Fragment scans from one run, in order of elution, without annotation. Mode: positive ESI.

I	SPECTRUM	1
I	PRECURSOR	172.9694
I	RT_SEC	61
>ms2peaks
156.9634	1000
133.9791	746
124.9734	564
134.9433	357
136.9380	347
163.9637	293
106.9641	291
170.9632	286
152.9525	278
142.9846	269
138.9534	251
116.9316	246
112.9585	222
107.9626	202
127.9445	197
135.9424	192
107.9812	187
111.9589	177

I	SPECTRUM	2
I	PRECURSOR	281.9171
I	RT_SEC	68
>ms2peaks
263.9066	1000
264.9013	347
237.8817	323
262.9340	307
227.8839	283
237.9314	270
216.9190	267
164.9269	253
200.9476	233
270.9556	233
123.0465	230
124.0752	230
147.9300	223
260.9332	220
134.9441	213
176.9066	210
197.8763	207
239.9341	207

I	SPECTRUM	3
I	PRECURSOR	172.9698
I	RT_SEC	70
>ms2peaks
133.9789	1000
134.9412	792
156.9615	690
124.9758	670
138.9504	645
106.9629	640
142.9847	543
152.9542	472
115.9667	470
170.9619	449
97.9582	427
108.9595	257
163.9621	257
116.9304	202
134.9798	195
135.9408	186
144.9821	165
88.9530	163

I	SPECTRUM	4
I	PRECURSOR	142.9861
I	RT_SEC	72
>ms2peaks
142.9839	1000
133.9784	991
124.9743	473
97.9562	361
134.9413	284
106.9591	221
118.9855	201
115.9688	189
98.9546	186
103.9537	178
134.9835	166
89.9479	155
120.9386	155
88.9522	152
128.9867	152
123.9933	149
121.0174	140
104.9157	138

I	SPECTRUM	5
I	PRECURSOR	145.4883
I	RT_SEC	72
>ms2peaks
106.9646	1000
133.9791	734
142.9864	604
115.9677	573
97.9566	433
88.9528	412
124.9752	409
134.9760	341
111.9631	306
116.9292	272
142.9476	260
126.0852	245
100.1162	241
99.9629	232
135.0321	232
89.9498	214
129.9740	201
117.9652	192

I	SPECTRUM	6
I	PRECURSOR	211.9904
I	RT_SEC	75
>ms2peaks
115.9681	1000
133.9807	803
124.9737	619
145.9517	463
163.9589	390
97.9583	378
128.9617	263
127.9467	251
134.9434	238
168.7881	232
152.9549	229
192.9103	229
154.9585	213
99.0793	209
106.9627	209
200.9420	209
142.9817	206
88.9521	203

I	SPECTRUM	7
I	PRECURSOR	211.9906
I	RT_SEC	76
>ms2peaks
133.9800	1000
142.9858	482
124.9729	447
115.9689	405
97.9579	352
172.9703	317
106.9649	296
136.9408	203
161.9629	181
164.9066	176
177.9114	173
152.9486	168
183.9478	168
186.9351	166
191.9497	166
168.9590	161
155.9566	158
116.9298	156

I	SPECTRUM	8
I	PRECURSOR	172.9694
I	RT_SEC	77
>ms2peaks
156.9630	1000
124.9736	795
138.9519	789
142.9854	770
133.9801	695
115.9688	623
134.9434	548
116.9321	402
97.9581	301
152.9523	287
163.9632	257
136.9456	218
170.9621	192
154.9540	167
126.9532	163
158.9781	151
135.9797	146
111.9653	142

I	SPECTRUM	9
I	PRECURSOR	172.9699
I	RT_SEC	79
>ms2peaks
156.9622	1000
133.9792	679
134.9434	631
142.9842	597
138.9525	251
170.9624	232
143.9848	228
97.9575	217
106.9635	209
124.9748	209
115.9700	202
137.9430	191
134.9840	186
152.9530	155
154.9505	140
162.9756	140
118.9256	139
111.9800	132

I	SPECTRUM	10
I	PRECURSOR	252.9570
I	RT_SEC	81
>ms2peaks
234.9506	1000
236.9453	529
216.9306	446
252.9543	351
158.9252	337
214.9238	265
198.9269	220
183.9130	206
228.9165	203
235.9588	195
233.9057	192
200.9449	189
184.9044	184
209.9586	181
213.9258	178
229.9324	178
230.9292	178
127.0434	176

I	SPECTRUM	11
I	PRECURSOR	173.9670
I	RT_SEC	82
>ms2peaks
133.9793	1000
124.9726	614
156.9630	604
142.9849	594
138.9527	300
115.9674	247
145.9543	245
97.9566	241
157.9590	216
143.9798	163
155.9438	151
152.9954	149
134.9454	147
116.9666	145
134.9794	139
106.9656	137
152.9586	137
163.9635	133

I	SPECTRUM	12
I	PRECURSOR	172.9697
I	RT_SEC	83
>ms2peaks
133.9789	1000
156.9627	933
142.9832	601
134.9431	599
115.9688	591
138.9517	454
152.9530	428
116.9345	341
124.9703	339
97.9564	317
172.9697	303
134.9791	293
106.9639	274
143.9870	192
144.9414	171
163.9664	166
99.9550	163
125.9377	151

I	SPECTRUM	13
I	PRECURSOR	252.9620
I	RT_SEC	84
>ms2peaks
234.9517	1000
236.9472	596
216.9353	398
198.9304	385
200.9250	324
217.9335	289
158.9255	269
218.9362	269
191.9580	190
111.0804	184
140.9161	179
152.9560	179
164.9296	179
222.9250	173
182.9127	168
240.9495	165
239.9158	162
221.0599	159

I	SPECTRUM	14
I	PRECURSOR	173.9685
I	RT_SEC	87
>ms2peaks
156.9614	1000
133.9786	813
142.9839	625
138.9534	385
106.9637	354
124.9734	295
115.9682	265
136.9427	232
134.9370	177
116.9330	175
134.9755	160
164.9551	135
153.9720	131
146.9659	128
158.9654	128
125.9746	126
163.9622	124
100.9482	122

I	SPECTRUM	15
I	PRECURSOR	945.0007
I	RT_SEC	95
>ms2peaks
945.0029	1000
775.2520	242
683.7144	200
788.6639	191
793.1582	174
942.9307	145
257.2274	136
926.5511	132
940.7686	123
941.0799	98
688.8341	94
928.7696	81

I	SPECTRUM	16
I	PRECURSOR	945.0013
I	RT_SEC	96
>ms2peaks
944.9938	1000
874.6378	692
779.6965	584
428.8307	508
115.0376	454
132.9864	354
720.1828	354
943.3642	346
237.1466	339
684.7032	331
942.9852	292
151.0154	238
925.4545	169

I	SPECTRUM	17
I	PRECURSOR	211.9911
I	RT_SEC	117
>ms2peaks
133.9787	1000
124.9745	805
142.9825	534
106.9648	336
97.9582	318
172.9696	228
134.9412	212
125.9757	191
178.9505	183
135.9757	160
96.9956	155
98.9566	155
164.9629	155
134.9799	153
154.9959	153
136.9118	151
191.9415	146
117.9329	144

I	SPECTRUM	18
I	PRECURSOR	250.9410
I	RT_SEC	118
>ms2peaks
234.9440	1000
232.9254	369
212.9234	329
204.9511	266
158.9291	257
248.9388	257
216.9418	245
179.1400	230
184.8965	221
204.9306	214
229.9144	205
212.9421	196
247.9443	190
133.9796	184
210.9317	181
202.9446	178
133.9520	175
194.9309	175

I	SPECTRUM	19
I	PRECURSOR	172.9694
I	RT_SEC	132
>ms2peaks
156.9623	1000
133.9786	772
134.9411	707
138.9528	600
142.9847	554
115.9695	425
106.9635	381
116.9311	375
124.9734	375
136.9455	240
134.9812	226
172.9662	213
170.9629	207
152.9537	195
97.9565	161
92.9433	149
125.9735	138
163.9624	134

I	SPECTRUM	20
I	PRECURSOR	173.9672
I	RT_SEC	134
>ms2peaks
156.9620	1000
133.9788	928
138.9516	672
115.9683	384
142.9838	280
140.9577	256
97.9586	250
124.9746	228
116.9294	210
112.9573	191
144.9655	178
88.9503	154
107.9813	154
107.9627	150
108.9596	137
113.0250	135
157.9538	135
135.0021	132

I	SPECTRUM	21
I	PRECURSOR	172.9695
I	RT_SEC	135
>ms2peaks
133.9795	1000
142.9859	865
115.9691	579
156.9627	531
152.9542	499
134.9419	483
124.9757	430
138.9520	398
143.9847	393
106.9630	293
116.9314	227
145.9519	227
136.9429	224
170.9625	215
172.9713	206
131.9488	163
134.9790	151
113.9388	140

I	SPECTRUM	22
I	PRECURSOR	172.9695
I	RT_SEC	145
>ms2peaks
138.9496	1000
142.9839	499
156.9631	481
133.9805	439
124.9742	428
152.9547	333
153.9547	331
97.9583	318
106.9628	285
134.9397	282
115.9684	234
136.9305	212
170.9604	205
163.9631	181
150.9811	174
144.9822	170
143.9727	157
136.9520	155

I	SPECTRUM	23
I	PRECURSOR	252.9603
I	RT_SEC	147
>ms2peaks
234.9492	1000
198.9268	598
236.9453	558
216.9368	521
218.9351	512
230.9326	259
140.9158	238
180.9211	238
238.9305	232
133.9797	229
236.9075	229
224.9474	226
217.9405	223
222.9163	223
165.9265	216
99.9869	207
142.9097	198
227.9707	186

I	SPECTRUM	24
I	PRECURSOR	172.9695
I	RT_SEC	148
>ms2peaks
156.9628	1000
152.9529	726
116.9321	577
133.9785	390
138.9511	388
115.9679	370
124.9761	348
142.9840	338
130.9677	297
148.9803	287
154.9473	277
134.9444	267
170.9635	212
136.9415	202
134.9791	199
125.0338	164
97.9615	159
150.0145	159

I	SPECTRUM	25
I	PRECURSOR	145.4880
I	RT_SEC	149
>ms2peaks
142.9859	1000
133.9794	782
106.9634	425
134.9424	389
115.9696	353
97.9592	301
124.9718	280
89.9518	197
134.0057	145
88.9504	137
134.9760	135
129.0728	130
143.9872	126
116.9710	122
116.9323	120
138.9515	120
110.9778	117
109.1038	115

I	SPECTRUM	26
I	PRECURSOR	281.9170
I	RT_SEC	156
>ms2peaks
136.0619	1000
263.9032	684
245.8913	423
227.8864	325
134.9420	319
269.9167	277
234.8983	258
272.9311	240
207.8791	219
230.9266	219
244.9171	219
250.0768	210
212.9164	198
264.9046	198
165.1190	195
242.9140	195
190.8843	185
216.9252	185

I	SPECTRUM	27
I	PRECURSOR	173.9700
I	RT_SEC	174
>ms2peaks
156.9626	1000
133.9779	418
124.9749	389
154.9563	315
142.9838	288
157.9556	231
115.9666	225
134.9434	221
106.9615	219
138.9544	208
118.9264	193
144.9871	177
126.9651	160
139.9889	153
95.9528	147
125.9356	141
143.9799	141
145.9472	137

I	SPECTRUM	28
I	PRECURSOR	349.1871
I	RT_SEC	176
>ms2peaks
179.1854	1000
223.9039	961
294.8915	909
328.9232	896
272.8390	883
253.9153	870
308.9146	857
272.0605	844
201.1088	818
298.8623	805
247.9319	792
306.9116	792
338.8910	792
242.9030	779
202.0441	766
278.8946	766
298.3740	766
207.8705	727

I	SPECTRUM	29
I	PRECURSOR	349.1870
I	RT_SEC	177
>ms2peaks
349.1850	1000
290.8995	207
309.7245	156
272.9079	126
328.8653	124
344.8631	122
155.9240	120
324.8894	120
329.8802	113
299.9090	112
212.0750	108
181.0014	104
207.9967	103
137.9969	101
303.1818	101
129.0659	99
282.8535	99
224.8936	97

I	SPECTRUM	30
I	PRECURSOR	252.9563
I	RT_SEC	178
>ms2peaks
234.9471	1000
198.9265	501
236.9508	390
235.9427	301
218.9379	242
228.9739	240
123.1195	212
199.9251	184
163.9624	181
133.0988	176
231.9350	173
129.0546	170
186.9262	167
204.9511	161
212.8931	161
213.0035	161
193.9374	159
219.9193	159

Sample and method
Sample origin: Acropora yongei
Mass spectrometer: maXis
Preparation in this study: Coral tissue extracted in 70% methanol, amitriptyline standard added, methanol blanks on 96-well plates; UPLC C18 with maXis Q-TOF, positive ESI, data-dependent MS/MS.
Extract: 70% methanol
Material: coral tissue extract
Method: C18 UPLC, positive ESI, maXis Q-TOF
Study: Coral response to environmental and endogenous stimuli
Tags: coral, bleaching, growth, ontogeny
